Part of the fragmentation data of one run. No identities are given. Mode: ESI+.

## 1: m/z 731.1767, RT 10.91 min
682.1304=100; 682.4623=97; 475.3071=72; 728.4932=61; 417.2700=58; 504.3279=56; 711.8199=52; 99.0819=51; 682.8026=51; 467.3128=48; 679.4630=48; 409.2673=47; 711.4903=46; 712.1537=45; 117.0947=42; 175.1360=38; 505.3303=38; 683.4626=36; 667.7975=35; 233.1753=34; 665.4546=34; 447.2920=34

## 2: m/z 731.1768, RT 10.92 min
731.1682=100; 682.4702=2; 682.7990=1; 446.2896=1; 505.3348=1; 438.2933=1; 117.0938=1; 475.3046=1; 563.3775=1; 447.2933=1; 175.1377=1; 728.4930=1; 389.2524=1; 467.3103=1; 679.4561=1; 711.8189=1; 405.2468=1; 621.4186=1; 157.1257=1; 380.2511=1; 417.2699=1; 438.7943=1

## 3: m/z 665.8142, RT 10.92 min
662.7885=100; 663.4550=91; 621.4218=71; 409.2697=62; 438.2920=62; 663.1210=61; 447.2958=61; 505.3358=58; 467.3101=56; 563.3798=54; 496.3325=54; 117.0966=49; 380.2516=48; 389.2539=42; 662.7054=41; 662.9526=40; 525.3549=40; 662.4527=33; 233.1786=32; 663.7848=31; 622.4269=31; 409.7718=30

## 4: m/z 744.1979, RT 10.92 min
740.8330=100; 740.5013=99; 741.1700=85; 505.3398=37; 741.5057=33; 468.3046=31; 409.2676=28; 526.3538=26; 737.5026=25; 682.4662=25; 739.4818=25; 381.2365=24; 679.4623=24; 621.4157=22; 447.2974=21; 563.3829=21; 467.3074=21; 389.2554=21; 117.0966=21; 555.3623=19; 497.8251=19; 489.3242=18

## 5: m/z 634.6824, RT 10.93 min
634.6744=100; 631.1680=5; 226.9532=2; 389.2527=2

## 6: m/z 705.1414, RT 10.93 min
682.4706=100; 682.1346=91; 682.8022=69; 683.1362=32; 703.2326=11; 703.4819=11; 701.8166=10; 683.4709=9; 702.4784=6; 702.9729=6; 702.1546=6; 132.1066=5; 693.2146=5; 692.9576=4; 667.4609=4; 701.4846=4

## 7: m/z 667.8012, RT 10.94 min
667.7942=100; 447.2942=1; 438.2917=1; 505.3359=1; 621.4215=1; 389.2552=1; 409.2703=1; 563.3792=1; 467.3123=1; 380.2485=1; 117.0956=1; 496.3334=1; 525.3542=1; 467.8162=1; 175.1372=1

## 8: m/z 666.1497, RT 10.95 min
621.4209=100; 447.2956=97; 409.2717=94; 389.2552=92; 438.2917=89; 467.3122=86; 563.3798=79; 505.3388=63; 663.4492=61; 496.3356=57; 380.2491=50; 525.3549=50; 467.8182=47; 663.1199=46; 117.0951=44; 662.9548=42; 175.1375=41; 554.3793=37; 662.7825=37; 351.2283=36; 448.2997=35; 186.1270=34

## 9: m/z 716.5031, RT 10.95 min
714.2342=100; 713.9877=68; 714.4854=65; 714.7307=53; 697.1440=39; 667.7930=37; 667.4570=36; 714.9786=35; 696.8110=29; 668.1328=22; 679.4588=16; 511.3388=15; 482.3187=14; 668.4626=12; 132.1080=12; 699.2330=11; 697.4854=11; 447.2920=11; 380.2469=10; 651.4246=10; 389.2516=10; 540.3599=10

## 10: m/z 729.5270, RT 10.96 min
726.4949=100; 726.1579=83; 725.8232=45; 682.4714=41; 447.2970=39; 563.3859=37; 682.1344=36; 726.2380=36; 726.8288=35; 175.1357=33; 725.9917=33; 405.2487=33; 417.2635=30; 679.4618=28; 475.3066=28; 725.9544=27; 504.3289=26; 389.2537=26; 562.3744=26; 446.2886=26; 467.3116=26; 727.4977=25

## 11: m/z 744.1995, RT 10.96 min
740.8335=100; 741.1705=93; 740.4974=89; 497.3226=46; 740.9961=43; 679.4657=42; 667.4600=36; 409.2718=34; 741.2476=34; 467.3116=33; 741.4969=31; 716.4929=29; 505.3434=29; 380.2509=28; 389.2541=27; 410.2647=26; 737.5019=26; 468.3089=26; 447.2943=26; 667.7901=24; 468.8066=23; 621.4255=23

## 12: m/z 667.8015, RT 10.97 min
667.7931=100; 447.2956=1; 505.3340=1; 389.2525=1; 438.2907=1; 563.3777=1; 496.3339=1; 409.2718=1; 467.3110=1; 621.4182=1; 380.2500=1; 117.0955=1; 525.3535=1; 313.2017=1; 438.7950=1; 467.8127=1

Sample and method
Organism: Mus musculus
MS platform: impact
Run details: treatment: Trypanosoma cruzi infection (CL+Luc); material: feces; method: LC-MS C18 positive ESI, maXis Impact; extract: 50% methanol; time: day 14 post-infection; latitude and longitude as deposited: 32.84 N, 117.26 W; health: Chagas disease (infected); infection phase: post
